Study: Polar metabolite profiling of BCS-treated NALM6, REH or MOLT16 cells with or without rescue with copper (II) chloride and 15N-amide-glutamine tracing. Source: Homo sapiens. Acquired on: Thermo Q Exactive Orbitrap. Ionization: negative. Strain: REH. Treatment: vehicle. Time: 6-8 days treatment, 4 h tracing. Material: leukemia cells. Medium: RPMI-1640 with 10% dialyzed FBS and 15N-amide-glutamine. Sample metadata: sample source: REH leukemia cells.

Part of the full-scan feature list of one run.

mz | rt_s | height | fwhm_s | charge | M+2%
489.070 | 576 | 5.9e5 | 22 | 1 | -
344.049 | 576 | 3.0e5 | 6 | - | -
465.071 | 576 | 1.9e5 | 16 | - | -
321.047 | 576 | 1.9e6 | 22 | 1 | -
349.059 | 576 | 6.5e5 | 13 | - | -
732.139 | 576 | 3.9e5 | 7 | - | -
690.171 | 576 | 3.5e5 | 13 | 1 | -
324.066 | 576 | 3.4e5 | 21 | - | -
115.008 | 576 | 3.2e5 | 6 | - | -
505.066 | 576 | 3.1e5 | 10 | - | -
319.079 | 576 | 2.6e5 | 15 | - | -
231.063 | 576 | 2.5e5 | 4 | - | -
390.999 | 576 | 2.1e5 | 7 | - | -
439.074 | 576 | 2.0e5 | 4 | - | -
536.031 | 576 | 1.9e5 | 15 | - | -
462.079 | 576 | 1.8e5 | 4 | - | -
102.057 | 578 | 2.3e6 | 13 | - | -
229.977 | 578 | 1.5e6 | 13 | - | -
358.092 | 578 | 1.2e6 | 8 | 1 | -
74.025 | 578 | 1.0e6 | 17 | - | -
104.036 | 578 | 9.0e5 | 15 | - | -
390.082 | 578 | 6.2e5 | 10 | - | -
893.223 | 578 | 6.0e5 | 7 | - | -
287.042 | 578 | 4.4e5 | 12 | - | -
133.016 | 578 | 3.9e5 | 16 | - | -
235.047 | 578 | 3.2e5 | 4 | - | -
717.190 | 578 | 3.0e5 | 7 | - | -
389.085 | 578 | 2.7e5 | 5 | - | -
276.073 | 578 | 2.5e5 | 10 | - | -
407.064 | 578 | 2.2e5 | 10 | - | -
278.053 | 578 | 2.1e5 | 4 | - | -
295.068 | 578 | 2.0e5 | 13 | - | -
360.036 | 578 | 1.9e5 | 4 | - | -
429.048 | 578 | 1.9e5 | 4 | - | -
407.084 | 578 | 1.8e5 | 9 | - | -
344.061 | 579 | 1.2e6 | 9 | - | -
573.032 | 579 | 1.2e6 | 16 | 1 | -
570.998 | 579 | 9.8e5 | 3 | 1 | -
505.145 | 579 | 6.9e5 | 9 | 1 | -
408.060 | 579 | 6.3e5 | 15 | - | -
327.034 | 579 | 2.2e5 | 22 | - | -
323.063 | 579 | 2.6e6 | 24 | - | -
152.061 | 579 | 1.7e6 | 12 | - | -
147.045 | 579 | 1.4e6 | 12 | - | -
168.029 | 579 | 1.3e6 | 12 | - | -
409.100 | 579 | 1.0e6 | 35 | - | -
550.120 | 579 | 9.7e5 | 12 | 1 | -
317.033 | 579 | 8.2e5 | 12 | - | -
322.079 | 579 | 3.7e5 | 10 | - | -
251.042 | 579 | 3.4e5 | 13 | - | -
275.014 | 579 | 3.1e5 | 3 | - | -
260.993 | 579 | 3.1e5 | 6 | - | -
316.037 | 579 | 2.7e5 | 12 | - | -
409.009 | 579 | 2.5e5 | 17 | - | -
229.987 | 579 | 2.2e5 | 3 | - | -
523.076 | 579 | 2.0e5 | 17 | - | -
367.029 | 579 | 2.0e5 | 15 | - | -
306.008 | 579 | 1.9e5 | 12 | - | -
336.058 | 579 | 1.6e5 | 10 | - | -
363.057 | 579 | 1.5e5 | 4 | - | -
329.113 | 580 | 1.1e6 | 9 | - | -
315.082 | 580 | 5.6e5 | 8 | - | -
208.047 | 581 | 5.0e5 | 10 | - | -
206.032 | 581 | 4.3e5 | 28 | - | -
398.003 | 581 | 4.2e5 | 13 | 1 | -
568.130 | 581 | 3.9e5 | 12 | - | -
405.068 | 581 | 3.8e5 | 19 | - | -
374.086 | 581 | 3.8e5 | 10 | - | -
278.999 | 581 | 3.8e5 | 23 | - | -
183.014 | 581 | 3.0e5 | 12 | - | -
142.016 | 581 | 2.8e5 | 15 | - | -
189.005 | 581 | 2.5e5 | 19 | - | -
108.044 | 581 | 1.8e5 | 7 | - | -
305.064 | 581 | 1.7e5 | 3 | - | -
311.015 | 581 | 1.7e5 | 10 | - | -
353.054 | 581 | 1.7e5 | 23 | - | -
377.073 | 581 | 1.6e5 | 4 | - | -
169.993 | 582 | 1.2e6 | 29 | - | -
78.959 | 582 | 8.3e5 | 15 | - | -
146.052 | 582 | 8.0e5 | 10 | - | -
168.045 | 582 | 7.2e5 | 15 | - | -
337.042 | 582 | 5.4e5 | 22 | - | -
262.018 | 582 | 5.1e5 | 12 | - | -
122.987 | 582 | 4.8e5 | 17 | - | -
589.027 | 582 | 4.5e5 | 15 | - | -
152.013 | 582 | 4.0e5 | 19 | - | -
319.048 | 582 | 3.1e5 | 19 | - | -
141.021 | 582 | 2.3e5 | 16 | - | -
95.962 | 582 | 2.2e5 | 9 | - | -
174.014 | 582 | 2.0e5 | 13 | - | -
346.047 | 582 | 1.6e5 | 13 | - | -
408.079 | 582 | 1.6e5 | 9 | - | -
409.062 | 582 | 1.5e5 | 8 | - | -
396.999 | 583 | 2.8e6 | 14 | - | -
353.009 | 583 | 5.8e5 | 10 | - | -
535.028 | 583 | 5.6e5 | 18 | - | -
185.970 | 583 | 4.3e5 | 16 | - | -
185.988 | 583 | 3.6e5 | 23 | - | -
160.027 | 583 | 3.4e5 | 29 | - | -
242.177 | 583 | 2.9e5 | 26 | - | -
